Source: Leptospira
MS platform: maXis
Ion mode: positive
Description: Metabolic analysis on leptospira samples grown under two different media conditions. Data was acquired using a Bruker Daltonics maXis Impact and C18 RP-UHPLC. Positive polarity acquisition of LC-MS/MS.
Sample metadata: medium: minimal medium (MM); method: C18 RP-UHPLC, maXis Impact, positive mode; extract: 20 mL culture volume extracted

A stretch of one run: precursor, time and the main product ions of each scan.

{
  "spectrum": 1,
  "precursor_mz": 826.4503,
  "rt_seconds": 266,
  "MZ": [613.303, 569.280, 525.256, 481.234, 437.209, 331.156, 327.182, 287.132, 283.159, 221.127, 177.102, 175.087, 155.062, 134.081, 133.078, 131.063, 89.055, 87.039],
  "rel": [8, 9, 9, 7, 7, 7, 9, 6, 7, 10, 42, 8, 6, 8, 100, 9, 46, 13]
}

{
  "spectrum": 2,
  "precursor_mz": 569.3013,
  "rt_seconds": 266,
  "MZ": [525.256, 481.233, 437.209, 393.186, 349.162, 283.158, 239.136, 221.126, 177.102, 155.061, 137.052, 134.081, 133.078, 131.063, 113.053, 111.037, 89.054, 87.039],
  "rel": [15, 14, 12, 8, 6, 6, 7, 7, 35, 11, 9, 8, 100, 8, 9, 10, 74, 18]
}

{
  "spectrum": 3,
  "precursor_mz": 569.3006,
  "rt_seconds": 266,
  "MZ": [525.256, 481.232, 437.209, 393.186, 349.162, 239.135, 195.112, 177.102, 155.062, 137.052, 134.082, 133.078, 131.063, 113.053, 111.037, 99.038, 89.054, 87.039],
  "rel": [14, 12, 10, 8, 6, 6, 5, 33, 11, 10, 7, 100, 7, 8, 11, 6, 83, 20]
}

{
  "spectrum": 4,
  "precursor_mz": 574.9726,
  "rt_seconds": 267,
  "MZ": [569.278, 525.255, 481.233, 437.210, 393.185, 349.162, 305.138, 283.159, 221.125, 177.102, 155.061, 137.052, 133.078, 131.063, 113.054, 111.037, 89.054, 87.039],
  "rel": [19, 23, 22, 17, 12, 10, 7, 7, 8, 36, 10, 9, 100, 7, 8, 9, 75, 17]
}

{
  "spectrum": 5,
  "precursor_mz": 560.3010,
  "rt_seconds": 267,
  "MZ": [525.256, 481.231, 437.207, 393.186, 349.161, 239.134, 221.126, 177.101, 155.061, 137.051, 134.082, 133.078, 131.064, 113.053, 111.037, 99.038, 89.054, 87.039],
  "rel": [19, 19, 15, 12, 9, 6, 7, 39, 9, 9, 9, 100, 6, 10, 10, 6, 86, 23]
}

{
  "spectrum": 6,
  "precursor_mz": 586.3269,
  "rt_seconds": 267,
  "MZ": [569.278, 525.255, 481.232, 437.209, 393.186, 349.163, 305.140, 221.126, 177.102, 155.062, 137.052, 134.082, 133.078, 131.063, 113.053, 111.037, 89.054, 87.039],
  "rel": [15, 19, 18, 13, 10, 7, 6, 6, 36, 10, 9, 8, 100, 7, 7, 8, 74, 19]
}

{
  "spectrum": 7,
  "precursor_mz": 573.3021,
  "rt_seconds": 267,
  "MZ": [569.277, 525.255, 481.232, 437.210, 393.184, 349.162, 305.139, 239.135, 177.102, 155.062, 137.052, 134.082, 133.078, 131.063, 113.053, 111.037, 89.054, 87.039],
  "rel": [13, 16, 17, 14, 8, 6, 6, 7, 39, 10, 10, 9, 100, 7, 8, 10, 75, 21]
}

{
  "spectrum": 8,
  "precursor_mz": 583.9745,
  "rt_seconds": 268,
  "MZ": [569.279, 525.255, 481.232, 437.208, 393.186, 239.135, 177.102, 155.061, 137.051, 134.082, 133.078, 131.062, 113.053, 111.037, 99.038, 95.043, 89.054, 87.039],
  "rel": [10, 12, 11, 8, 7, 6, 35, 9, 9, 7, 100, 6, 8, 9, 6, 6, 85, 20]
}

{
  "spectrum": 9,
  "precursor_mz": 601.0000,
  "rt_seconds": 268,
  "MZ": [569.277, 525.254, 481.231, 437.208, 393.185, 349.161, 305.139, 221.125, 177.102, 155.061, 137.052, 134.081, 133.078, 131.062, 113.053, 111.037, 89.054, 87.039],
  "rel": [17, 20, 17, 14, 10, 8, 6, 7, 38, 8, 9, 8, 100, 8, 8, 8, 69, 16]
}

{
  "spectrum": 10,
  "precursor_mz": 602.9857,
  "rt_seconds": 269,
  "MZ": [569.278, 525.255, 481.231, 437.210, 393.185, 349.162, 221.125, 177.102, 175.087, 155.061, 137.051, 134.082, 133.078, 131.062, 113.053, 111.037, 89.054, 87.039],
  "rel": [18, 23, 19, 15, 13, 10, 7, 37, 7, 8, 7, 6, 100, 8, 7, 8, 69, 16]
}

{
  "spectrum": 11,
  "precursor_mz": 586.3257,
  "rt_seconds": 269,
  "MZ": [569.279, 525.254, 481.231, 437.208, 221.124, 199.085, 177.102, 175.087, 155.062, 137.051, 134.081, 133.078, 131.063, 113.053, 111.037, 95.043, 89.054, 87.039],
  "rel": [9, 11, 11, 8, 6, 6, 34, 6, 10, 10, 7, 100, 8, 7, 8, 6, 80, 18]
}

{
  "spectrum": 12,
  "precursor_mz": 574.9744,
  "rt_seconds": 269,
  "MZ": [569.278, 525.255, 481.230, 437.209, 393.184, 349.162, 305.139, 243.110, 177.101, 155.061, 137.052, 134.081, 133.078, 131.061, 113.053, 111.037, 89.054, 87.038],
  "rel": [14, 18, 19, 13, 12, 11, 8, 6, 40, 13, 13, 9, 100, 6, 7, 12, 82, 23]
}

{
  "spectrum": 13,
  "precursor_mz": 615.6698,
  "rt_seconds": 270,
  "MZ": [613.295, 569.273, 525.250, 481.227, 437.205, 393.183, 349.160, 221.123, 177.100, 155.060, 137.050, 134.080, 133.077, 131.061, 113.052, 111.036, 89.053, 87.038],
  "rel": [13, 17, 19, 17, 12, 10, 7, 8, 37, 8, 8, 7, 100, 7, 7, 8, 72, 16]
}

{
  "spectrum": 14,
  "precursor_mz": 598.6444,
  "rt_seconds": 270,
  "MZ": [569.273, 525.250, 481.228, 437.206, 239.133, 221.123, 177.100, 175.084, 155.060, 137.050, 134.081, 133.077, 131.061, 113.052, 111.037, 99.037, 89.053, 87.038],
  "rel": [9, 10, 8, 7, 6, 7, 32, 7, 8, 9, 7, 100, 7, 7, 8, 6, 73, 17]
}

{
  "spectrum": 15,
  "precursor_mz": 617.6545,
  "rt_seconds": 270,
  "MZ": [613.297, 569.274, 525.250, 481.227, 437.206, 393.182, 349.159, 283.156, 221.123, 177.100, 155.060, 137.051, 133.077, 131.062, 113.052, 111.036, 89.053, 87.038],
  "rel": [15, 21, 20, 19, 14, 11, 8, 7, 8, 38, 9, 8, 100, 7, 9, 7, 70, 17]
}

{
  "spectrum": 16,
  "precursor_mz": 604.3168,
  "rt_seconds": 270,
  "MZ": [569.273, 525.249, 481.227, 437.206, 393.181, 349.159, 305.136, 221.123, 177.100, 175.085, 155.061, 137.051, 134.080, 133.077, 131.061, 113.052, 89.053, 87.038],
  "rel": [18, 21, 20, 13, 10, 8, 8, 8, 43, 7, 9, 8, 7, 100, 7, 7, 69, 18]
}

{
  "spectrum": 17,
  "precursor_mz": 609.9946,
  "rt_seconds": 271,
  "MZ": [569.274, 525.251, 481.228, 437.205, 393.181, 349.160, 283.156, 221.124, 177.101, 155.060, 137.051, 133.077, 131.061, 113.052, 111.036, 95.043, 89.053, 87.038],
  "rel": [11, 10, 12, 7, 7, 6, 6, 7, 34, 9, 11, 100, 8, 7, 8, 7, 72, 18]
}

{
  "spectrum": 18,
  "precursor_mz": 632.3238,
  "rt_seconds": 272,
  "MZ": [613.291, 569.268, 525.247, 481.224, 437.200, 393.179, 349.156, 221.122, 177.099, 155.058, 137.049, 134.079, 133.076, 131.061, 113.052, 111.035, 89.053, 87.037],
  "rel": [15, 19, 19, 17, 12, 9, 7, 8, 40, 9, 9, 8, 100, 8, 7, 7, 69, 19]
}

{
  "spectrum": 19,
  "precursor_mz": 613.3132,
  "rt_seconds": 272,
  "MZ": [569.268, 525.245, 481.225, 437.201, 349.157, 305.133, 283.154, 239.132, 195.109, 177.099, 155.059, 137.049, 133.076, 131.061, 113.050, 111.036, 89.053, 87.037],
  "rel": [10, 12, 12, 8, 6, 7, 6, 9, 7, 34, 9, 8, 100, 11, 9, 7, 75, 19]
}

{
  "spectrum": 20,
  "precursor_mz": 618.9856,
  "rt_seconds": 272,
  "MZ": [613.289, 569.269, 539.963, 525.244, 481.224, 437.202, 393.177, 349.156, 221.122, 177.099, 155.058, 137.049, 134.080, 133.076, 131.060, 111.035, 89.053, 87.037],
  "rel": [14, 17, 9, 18, 19, 13, 11, 9, 9, 33, 12, 9, 9, 100, 8, 8, 75, 17]
}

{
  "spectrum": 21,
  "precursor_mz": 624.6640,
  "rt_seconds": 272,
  "MZ": [622.980, 621.979, 613.291, 569.267, 539.962, 525.246, 481.225, 437.200, 393.178, 349.156, 177.099, 137.049, 134.079, 133.076, 113.052, 111.036, 89.053, 87.037],
  "rel": [18, 100, 8, 11, 10, 14, 10, 9, 9, 7, 33, 9, 7, 84, 7, 7, 61, 17]
}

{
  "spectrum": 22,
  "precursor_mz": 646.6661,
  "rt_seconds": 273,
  "MZ": [613.292, 569.271, 525.248, 481.226, 437.202, 393.181, 349.158, 283.154, 221.123, 177.100, 175.085, 155.059, 137.050, 133.076, 131.061, 111.036, 89.053, 87.038],
  "rel": [13, 15, 17, 14, 12, 8, 7, 7, 7, 36, 6, 8, 7, 100, 7, 8, 69, 15]
}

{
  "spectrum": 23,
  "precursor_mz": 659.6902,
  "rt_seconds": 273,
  "MZ": [657.316, 613.293, 569.271, 525.248, 481.224, 437.203, 393.180, 239.133, 221.123, 177.099, 155.059, 134.079, 133.076, 131.060, 113.051, 111.036, 89.053, 87.037],
  "rel": [12, 15, 17, 16, 14, 11, 8, 7, 8, 41, 8, 8, 100, 8, 8, 7, 62, 13]
}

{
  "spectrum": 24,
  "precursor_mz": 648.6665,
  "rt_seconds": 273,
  "MZ": [613.293, 569.270, 525.247, 481.225, 437.201, 393.179, 349.156, 305.134, 221.122, 177.100, 175.085, 155.059, 137.049, 133.076, 131.061, 111.036, 89.053, 87.038],
  "rel": [18, 23, 23, 21, 15, 10, 9, 7, 8, 43, 8, 9, 8, 100, 8, 8, 69, 16]
}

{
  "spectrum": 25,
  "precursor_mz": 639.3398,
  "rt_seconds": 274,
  "MZ": [613.293, 569.270, 525.248, 481.226, 437.205, 393.181, 349.157, 283.154, 221.122, 177.099, 175.085, 155.058, 137.050, 133.076, 131.061, 113.051, 89.053, 87.037],
  "rel": [13, 17, 18, 16, 12, 10, 10, 8, 8, 39, 8, 9, 9, 100, 11, 9, 70, 20]
}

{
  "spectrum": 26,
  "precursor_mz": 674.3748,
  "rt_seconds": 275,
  "MZ": [657.328, 613.303, 569.278, 525.256, 481.232, 437.209, 393.188, 349.163, 221.126, 177.102, 175.087, 155.062, 137.053, 134.082, 133.078, 131.063, 89.054, 87.039],
  "rel": [8, 13, 16, 16, 13, 11, 10, 7, 8, 41, 8, 8, 7, 9, 100, 9, 69, 17]
}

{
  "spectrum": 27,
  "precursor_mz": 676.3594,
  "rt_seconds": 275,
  "MZ": [657.326, 613.303, 569.278, 525.256, 481.232, 437.209, 393.185, 349.164, 283.159, 221.126, 177.102, 137.052, 134.082, 133.078, 131.063, 111.037, 89.054, 87.039],
  "rel": [10, 15, 16, 16, 13, 10, 8, 8, 7, 8, 41, 8, 8, 100, 8, 9, 63, 16]
}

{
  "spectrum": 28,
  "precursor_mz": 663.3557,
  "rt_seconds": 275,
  "MZ": [661.307, 657.326, 613.303, 569.278, 525.258, 481.233, 437.210, 393.186, 349.164, 221.125, 177.103, 155.063, 134.083, 133.079, 131.063, 111.038, 89.054, 87.039],
  "rel": [9, 11, 18, 23, 23, 21, 17, 13, 11, 10, 43, 9, 8, 100, 8, 8, 70, 20]
}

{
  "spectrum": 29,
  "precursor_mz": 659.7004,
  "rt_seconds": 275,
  "MZ": [657.323, 613.303, 569.280, 525.256, 481.233, 437.210, 393.185, 349.162, 327.184, 305.140, 283.160, 177.103, 175.087, 155.062, 133.079, 113.053, 89.055, 87.039],
  "rel": [9, 11, 17, 14, 13, 12, 10, 7, 8, 7, 8, 40, 8, 8, 100, 10, 65, 16]
}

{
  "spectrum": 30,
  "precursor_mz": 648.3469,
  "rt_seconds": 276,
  "MZ": [613.299, 569.279, 525.257, 481.230, 437.210, 393.185, 349.163, 261.114, 239.137, 221.126, 177.102, 137.052, 134.082, 133.079, 111.039, 99.037, 89.054, 87.038],
  "rel": [13, 12, 13, 13, 13, 14, 11, 7, 9, 9, 39, 8, 8, 100, 8, 7, 61, 15]
}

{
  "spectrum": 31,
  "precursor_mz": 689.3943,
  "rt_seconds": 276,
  "MZ": [657.338, 613.316, 569.288, 525.266, 481.241, 437.218, 393.191, 243.114, 221.129, 177.105, 175.089, 155.065, 134.084, 133.081, 131.065, 113.056, 89.056, 87.040],
  "rel": [9, 11, 13, 16, 12, 10, 8, 7, 7, 39, 8, 7, 8, 100, 11, 9, 66, 19]
}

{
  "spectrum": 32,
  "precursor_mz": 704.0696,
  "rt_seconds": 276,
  "MZ": [701.364, 657.338, 613.316, 569.287, 525.263, 481.241, 437.217, 371.209, 283.163, 221.131, 177.105, 155.064, 134.084, 133.081, 131.065, 111.040, 89.056, 87.040],
  "rel": [8, 9, 12, 14, 12, 11, 11, 7, 7, 11, 41, 9, 8, 100, 11, 7, 58, 13]
}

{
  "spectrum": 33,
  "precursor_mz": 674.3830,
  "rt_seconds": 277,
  "MZ": [613.312, 569.289, 525.265, 481.242, 437.217, 393.194, 349.169, 283.165, 221.129, 177.105, 175.089, 137.054, 133.081, 131.064, 113.056, 111.039, 89.056, 87.040],
  "rel": [10, 12, 14, 12, 11, 10, 8, 7, 8, 40, 7, 7, 100, 10, 7, 8, 61, 15]
}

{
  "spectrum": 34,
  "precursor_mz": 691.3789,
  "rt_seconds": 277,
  "MZ": [657.335, 613.314, 569.290, 525.264, 481.242, 437.217, 393.192, 349.171, 305.144, 221.130, 177.105, 155.065, 134.084, 133.081, 131.065, 111.040, 89.056, 87.041],
  "rel": [11, 19, 22, 18, 17, 13, 14, 10, 11, 10, 40, 10, 8, 100, 11, 8, 65, 18]
}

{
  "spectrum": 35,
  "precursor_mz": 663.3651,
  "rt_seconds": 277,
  "MZ": [613.312, 569.286, 525.266, 481.242, 437.217, 393.190, 349.166, 305.144, 199.089, 177.106, 155.064, 137.055, 134.083, 133.081, 131.065, 113.055, 89.056, 87.041],
  "rel": [8, 15, 15, 15, 11, 13, 8, 11, 8, 43, 13, 8, 8, 100, 12, 9, 70, 19]
}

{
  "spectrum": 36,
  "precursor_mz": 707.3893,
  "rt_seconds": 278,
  "MZ": [705.352, 657.343, 613.315, 569.293, 525.267, 481.243, 437.219, 393.193, 349.171, 283.165, 221.130, 177.106, 155.065, 133.081, 131.064, 111.040, 89.057, 87.041],
  "rel": [11, 9, 15, 19, 15, 16, 13, 11, 9, 7, 8, 43, 8, 100, 9, 7, 60, 14]
}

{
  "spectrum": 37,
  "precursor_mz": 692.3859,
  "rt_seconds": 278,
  "MZ": [613.319, 569.291, 525.268, 481.244, 437.219, 393.196, 349.171, 305.146, 195.116, 177.106, 175.091, 155.065, 137.055, 133.081, 131.066, 111.039, 89.057, 87.041],
  "rel": [10, 15, 15, 13, 13, 12, 10, 8, 8, 37, 9, 7, 8, 100, 7, 8, 59, 16]
}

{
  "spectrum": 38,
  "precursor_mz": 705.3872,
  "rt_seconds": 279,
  "MZ": [657.343, 613.315, 569.292, 525.267, 481.241, 437.221, 393.195, 349.170, 327.189, 283.164, 221.131, 177.106, 137.054, 133.081, 131.066, 111.040, 89.056, 87.041],
  "rel": [9, 12, 17, 12, 15, 17, 12, 12, 8, 9, 11, 40, 8, 100, 8, 9, 61, 17]
}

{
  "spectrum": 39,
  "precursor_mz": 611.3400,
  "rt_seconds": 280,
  "MZ": [609.292, 569.299, 525.274, 437.230, 221.133, 177.109, 166.087, 144.075, 137.058, 133.083, 131.069, 124.079, 111.041, 102.065, 99.043, 89.058, 87.042, 73.026],
  "rel": [12, 7, 8, 10, 9, 36, 10, 12, 8, 100, 7, 15, 9, 8, 9, 64, 16, 8]
}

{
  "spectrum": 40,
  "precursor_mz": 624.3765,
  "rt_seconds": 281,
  "MZ": [622.020, 539.999, 177.110, 133.085, 89.058, 87.043],
  "rel": [100, 10, 12, 30, 18, 7]
}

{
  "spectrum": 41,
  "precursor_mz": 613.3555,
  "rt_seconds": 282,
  "MZ": [611.317, 569.307, 481.258, 437.229, 393.209, 221.135, 177.110, 166.091, 144.076, 137.057, 134.089, 133.084, 131.070, 124.080, 113.059, 102.067, 89.059, 87.042],
  "rel": [15, 13, 8, 10, 8, 14, 46, 9, 12, 8, 8, 100, 10, 11, 8, 9, 72, 18]
}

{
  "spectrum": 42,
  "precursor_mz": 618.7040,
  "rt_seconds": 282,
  "MZ": [613.331, 569.308, 558.011, 539.999, 525.283, 481.259, 477.983, 437.230, 221.137, 199.092, 177.110, 144.077, 133.085, 131.070, 113.059, 102.066, 89.058, 87.043],
  "rel": [10, 10, 14, 34, 14, 11, 16, 10, 12, 10, 44, 11, 100, 12, 17, 10, 82, 21]
}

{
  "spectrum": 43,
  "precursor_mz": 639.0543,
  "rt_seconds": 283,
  "MZ": [613.333, 437.232, 221.137, 177.111, 175.095, 166.090, 155.069, 144.077, 134.088, 133.085, 131.069, 124.080, 122.066, 111.044, 102.067, 99.043, 89.059, 87.043],
  "rel": [7, 8, 11, 39, 10, 10, 14, 16, 7, 100, 11, 13, 9, 9, 14, 12, 73, 26]
}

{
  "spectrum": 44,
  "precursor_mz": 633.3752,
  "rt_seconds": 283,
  "MZ": [525.276, 481.253, 437.229, 375.199, 221.137, 199.095, 177.111, 155.099, 155.070, 134.088, 133.084, 131.069, 124.079, 122.065, 111.045, 99.044, 89.058, 87.042],
  "rel": [9, 7, 11, 7, 8, 7, 42, 8, 18, 9, 100, 9, 7, 11, 10, 9, 61, 19]
}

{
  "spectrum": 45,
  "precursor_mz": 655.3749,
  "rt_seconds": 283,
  "MZ": [653.325, 481.254, 221.137, 188.101, 177.111, 175.097, 166.090, 155.068, 146.093, 144.077, 133.085, 131.070, 129.053, 124.079, 111.042, 99.043, 89.059, 87.043],
  "rel": [7, 8, 8, 7, 47, 8, 13, 11, 7, 9, 100, 10, 7, 6, 11, 10, 70, 17]
}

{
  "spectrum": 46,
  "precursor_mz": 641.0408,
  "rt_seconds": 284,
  "MZ": [569.308, 221.136, 177.111, 175.094, 166.090, 155.100, 155.068, 144.076, 134.087, 133.085, 131.069, 124.080, 122.064, 111.043, 102.067, 99.044, 89.059, 87.043],
  "rel": [10, 10, 37, 10, 11, 7, 8, 12, 10, 100, 11, 14, 8, 11, 8, 9, 57, 18]
}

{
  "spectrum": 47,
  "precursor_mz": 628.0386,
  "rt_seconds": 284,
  "MZ": [613.331, 569.306, 525.282, 177.112, 175.097, 166.089, 155.099, 144.076, 137.058, 134.088, 133.085, 131.069, 124.080, 111.044, 102.067, 89.059, 87.043, 73.028],
  "rel": [8, 11, 10, 48, 7, 7, 10, 12, 8, 10, 100, 7, 13, 8, 11, 67, 19, 7]
}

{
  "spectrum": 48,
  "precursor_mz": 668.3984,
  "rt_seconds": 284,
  "MZ": [525.275, 393.201, 221.135, 177.110, 175.094, 166.088, 155.069, 144.075, 137.058, 133.084, 131.068, 124.079, 113.059, 111.042, 102.066, 99.041, 89.058, 87.042],
  "rel": [7, 8, 11, 46, 11, 9, 11, 15, 7, 100, 7, 10, 8, 12, 9, 10, 75, 18]
}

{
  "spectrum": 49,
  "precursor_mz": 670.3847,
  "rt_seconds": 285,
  "MZ": [481.251, 221.136, 177.110, 175.094, 166.088, 155.097, 155.068, 144.076, 137.058, 133.084, 131.069, 124.079, 113.059, 111.043, 102.066, 99.040, 89.059, 87.043],
  "rel": [8, 13, 45, 7, 10, 7, 16, 17, 7, 100, 10, 12, 7, 10, 14, 7, 59, 16]
}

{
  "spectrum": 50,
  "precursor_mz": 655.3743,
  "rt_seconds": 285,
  "MZ": [653.319, 481.255, 437.228, 221.136, 177.109, 166.089, 155.069, 146.093, 144.077, 133.084, 131.069, 124.080, 113.058, 111.042, 102.066, 99.043, 89.058, 87.043],
  "rel": [10, 6, 9, 12, 45, 8, 12, 10, 19, 100, 6, 12, 8, 12, 11, 8, 53, 14]
}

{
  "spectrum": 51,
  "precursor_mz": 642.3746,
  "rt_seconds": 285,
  "MZ": [613.326, 569.305, 525.277, 437.229, 221.136, 177.110, 175.095, 155.096, 146.093, 144.077, 134.088, 133.084, 131.068, 124.079, 111.042, 102.066, 89.058, 87.043],
  "rel": [9, 9, 10, 6, 9, 42, 7, 12, 12, 13, 9, 100, 8, 9, 7, 13, 65, 16]
}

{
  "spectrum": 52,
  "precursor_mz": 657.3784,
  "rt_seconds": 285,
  "MZ": [655.334, 569.304, 393.203, 243.120, 221.136, 177.110, 166.089, 155.097, 146.091, 144.075, 134.088, 133.084, 131.070, 124.079, 102.067, 89.059, 87.043, 80.053],
  "rel": [7, 6, 6, 5, 10, 53, 10, 8, 5, 11, 5, 100, 6, 11, 12, 51, 13, 6]
}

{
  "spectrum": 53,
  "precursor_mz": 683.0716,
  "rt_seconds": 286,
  "MZ": [221.134, 177.108, 175.094, 166.089, 155.097, 155.066, 144.075, 137.058, 134.086, 133.083, 131.068, 124.078, 113.057, 111.042, 102.066, 99.042, 89.058, 87.042],
  "rel": [9, 39, 9, 11, 10, 12, 18, 6, 8, 100, 8, 12, 10, 14, 10, 8, 68, 17]
}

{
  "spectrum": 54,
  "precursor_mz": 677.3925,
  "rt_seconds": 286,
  "MZ": [525.278, 437.226, 305.153, 221.133, 178.114, 177.108, 175.093, 155.067, 144.075, 137.056, 134.086, 133.084, 131.068, 122.064, 102.066, 99.043, 89.058, 87.042],
  "rel": [10, 12, 8, 12, 8, 50, 10, 14, 14, 9, 9, 100, 16, 8, 10, 10, 89, 19]
}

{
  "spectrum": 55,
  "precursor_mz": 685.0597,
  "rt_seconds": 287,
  "MZ": [437.226, 221.133, 199.122, 188.101, 177.109, 175.092, 166.088, 155.096, 155.068, 144.075, 133.083, 131.068, 124.078, 113.058, 111.041, 99.042, 89.058, 87.042],
  "rel": [6, 11, 6, 6, 42, 9, 7, 7, 8, 12, 100, 7, 10, 6, 9, 9, 55, 16]
}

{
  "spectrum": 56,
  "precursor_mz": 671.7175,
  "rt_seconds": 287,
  "MZ": [569.302, 481.251, 437.227, 221.133, 188.099, 177.109, 175.092, 166.085, 155.096, 144.075, 134.087, 133.083, 131.068, 124.078, 111.041, 102.066, 89.058, 87.042],
  "rel": [6, 6, 6, 10, 8, 47, 6, 6, 9, 14, 7, 100, 6, 14, 6, 9, 57, 9]
}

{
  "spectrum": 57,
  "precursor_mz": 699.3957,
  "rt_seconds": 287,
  "MZ": [305.151, 221.134, 188.102, 177.108, 175.092, 166.087, 155.096, 155.067, 144.075, 134.087, 133.083, 131.068, 124.078, 111.041, 102.065, 99.042, 89.058, 87.042],
  "rel": [7, 13, 7, 46, 9, 9, 7, 12, 17, 8, 100, 8, 8, 10, 8, 11, 58, 19]
}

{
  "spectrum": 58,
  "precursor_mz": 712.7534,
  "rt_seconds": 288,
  "MZ": [437.224, 221.134, 177.109, 175.092, 166.089, 155.097, 155.067, 144.075, 134.087, 133.083, 131.067, 124.079, 122.063, 113.058, 111.042, 99.042, 89.058, 87.043],
  "rel": [6, 13, 44, 8, 10, 9, 10, 14, 6, 100, 10, 10, 6, 9, 9, 10, 59, 17]
}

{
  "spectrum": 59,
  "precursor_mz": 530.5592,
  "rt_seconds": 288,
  "MZ": [525.275, 481.249, 221.133, 177.109, 175.092, 166.088, 155.095, 146.092, 144.075, 133.083, 124.078, 122.064, 111.042, 102.065, 99.043, 89.058, 87.043, 80.053],
  "rel": [10, 8, 9, 41, 9, 9, 8, 11, 24, 100, 15, 8, 13, 14, 11, 75, 18, 10]
}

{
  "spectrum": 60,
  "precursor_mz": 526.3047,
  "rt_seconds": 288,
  "MZ": [221.134, 177.109, 166.088, 155.094, 155.066, 146.092, 144.075, 137.058, 133.083, 124.079, 122.062, 111.043, 102.065, 99.040, 89.058, 87.041, 80.052, 73.027],
  "rel": [9, 41, 9, 11, 11, 9, 12, 9, 100, 24, 12, 9, 26, 15, 95, 27, 13, 12]
}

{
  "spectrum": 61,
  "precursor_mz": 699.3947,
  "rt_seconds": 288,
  "MZ": [265.156, 221.134, 199.123, 177.109, 166.086, 155.096, 155.067, 146.091, 144.075, 137.057, 134.085, 133.083, 131.067, 124.079, 111.042, 102.065, 89.057, 87.042],
  "rel": [8, 7, 6, 32, 8, 7, 9, 5, 11, 5, 6, 100, 9, 7, 7, 12, 49, 15]
}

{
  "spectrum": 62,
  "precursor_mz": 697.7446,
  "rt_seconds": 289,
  "MZ": [613.324, 481.251, 283.169, 221.135, 188.101, 177.109, 166.087, 155.097, 144.076, 134.087, 133.084, 131.069, 124.078, 113.057, 102.065, 89.058, 87.043, 80.054],
  "rel": [6, 9, 6, 11, 7, 50, 12, 6, 15, 7, 100, 7, 15, 6, 10, 61, 17, 6]
}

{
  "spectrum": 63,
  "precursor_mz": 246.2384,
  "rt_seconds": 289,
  "MZ": [246.238, 228.230, 203.934, 202.214, 106.088, 88.074, 70.064],
  "rel": [100, 18, 5, 6, 6, 10, 8]
}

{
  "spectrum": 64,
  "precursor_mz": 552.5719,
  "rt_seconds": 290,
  "MZ": [221.135, 177.109, 175.093, 166.088, 155.068, 146.090, 144.075, 133.084, 131.068, 124.078, 122.062, 111.041, 102.065, 99.042, 89.058, 87.042, 80.052, 73.027],
  "rel": [13, 43, 7, 13, 9, 8, 20, 100, 9, 13, 12, 10, 14, 8, 65, 23, 7, 8]
}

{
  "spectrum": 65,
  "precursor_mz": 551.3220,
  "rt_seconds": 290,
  "MZ": [525.273, 221.136, 177.109, 166.088, 155.098, 155.066, 146.092, 144.076, 133.084, 124.078, 122.063, 111.042, 102.066, 99.042, 89.058, 87.042, 80.052, 73.027],
  "rel": [8, 11, 45, 10, 9, 8, 7, 16, 100, 17, 13, 8, 19, 11, 67, 21, 10, 9]
}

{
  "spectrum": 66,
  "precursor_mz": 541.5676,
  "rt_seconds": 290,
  "MZ": [525.276, 221.135, 177.109, 168.105, 166.088, 155.098, 155.070, 146.092, 144.075, 133.084, 124.078, 122.062, 102.066, 99.041, 89.058, 87.041, 80.053, 73.026],
  "rel": [6, 12, 46, 6, 12, 8, 7, 12, 19, 100, 23, 6, 26, 9, 64, 18, 14, 11]
}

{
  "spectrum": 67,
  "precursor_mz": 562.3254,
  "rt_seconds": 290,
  "MZ": [221.136, 177.109, 166.089, 155.097, 155.068, 146.091, 144.075, 133.083, 131.067, 124.079, 122.063, 111.041, 102.066, 99.043, 89.058, 87.042, 80.053, 73.027],
  "rel": [9, 44, 15, 10, 9, 7, 20, 100, 6, 16, 10, 8, 19, 8, 60, 21, 7, 8]
}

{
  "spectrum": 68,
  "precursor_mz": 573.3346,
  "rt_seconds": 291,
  "MZ": [221.134, 188.100, 177.109, 166.088, 155.096, 155.066, 146.091, 144.075, 133.083, 124.079, 122.063, 111.042, 102.066, 99.042, 89.058, 87.042, 80.053, 73.027],
  "rel": [13, 8, 50, 21, 9, 10, 10, 24, 100, 17, 11, 12, 19, 13, 80, 25, 9, 10]
}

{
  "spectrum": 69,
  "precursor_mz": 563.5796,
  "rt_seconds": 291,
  "MZ": [221.134, 177.109, 175.093, 166.086, 155.097, 155.068, 146.092, 144.075, 133.084, 124.078, 122.063, 111.042, 102.066, 99.041, 89.058, 87.042, 80.052, 73.026],
  "rel": [12, 46, 7, 11, 9, 9, 15, 19, 100, 22, 10, 10, 21, 11, 63, 19, 11, 9]
}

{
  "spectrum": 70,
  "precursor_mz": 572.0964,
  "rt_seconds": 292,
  "MZ": [221.135, 188.100, 177.109, 166.088, 155.096, 155.069, 146.091, 144.075, 133.083, 131.069, 124.078, 122.063, 111.042, 102.066, 99.043, 89.058, 87.043, 73.027],
  "rel": [10, 7, 51, 12, 8, 13, 8, 22, 100, 7, 20, 11, 9, 24, 7, 69, 21, 11]
}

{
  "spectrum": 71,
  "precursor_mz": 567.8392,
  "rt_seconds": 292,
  "MZ": [565.271, 437.228, 221.134, 177.109, 166.088, 155.095, 146.092, 144.075, 133.083, 131.067, 124.078, 122.062, 111.042, 102.066, 89.058, 87.042, 80.053, 73.026],
  "rel": [7, 7, 11, 42, 14, 9, 10, 23, 100, 9, 24, 12, 10, 25, 71, 22, 11, 7]
}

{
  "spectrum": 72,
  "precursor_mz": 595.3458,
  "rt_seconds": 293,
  "MZ": [221.136, 188.102, 177.109, 166.088, 155.068, 146.091, 144.076, 133.083, 131.068, 124.079, 122.063, 111.042, 102.065, 99.043, 89.058, 87.042, 80.053, 73.027],
  "rel": [10, 10, 57, 12, 9, 11, 23, 100, 8, 20, 8, 11, 20, 9, 70, 19, 8, 9]
}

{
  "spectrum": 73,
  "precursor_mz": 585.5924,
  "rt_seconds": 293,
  "MZ": [221.135, 188.100, 177.109, 175.094, 166.088, 155.096, 146.092, 144.075, 133.083, 131.068, 124.078, 122.062, 111.042, 102.066, 89.058, 87.042, 80.053, 73.026],
  "rel": [8, 9, 50, 8, 10, 8, 9, 19, 100, 10, 22, 8, 12, 19, 60, 21, 9, 10]
}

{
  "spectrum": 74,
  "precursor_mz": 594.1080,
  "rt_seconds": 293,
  "MZ": [221.134, 188.099, 177.109, 166.087, 155.097, 155.068, 146.091, 144.076, 134.086, 133.083, 124.079, 122.063, 111.042, 102.066, 99.042, 89.058, 87.042, 80.053],
  "rel": [11, 8, 43, 12, 10, 9, 11, 22, 7, 100, 18, 11, 11, 21, 7, 67, 22, 10]
}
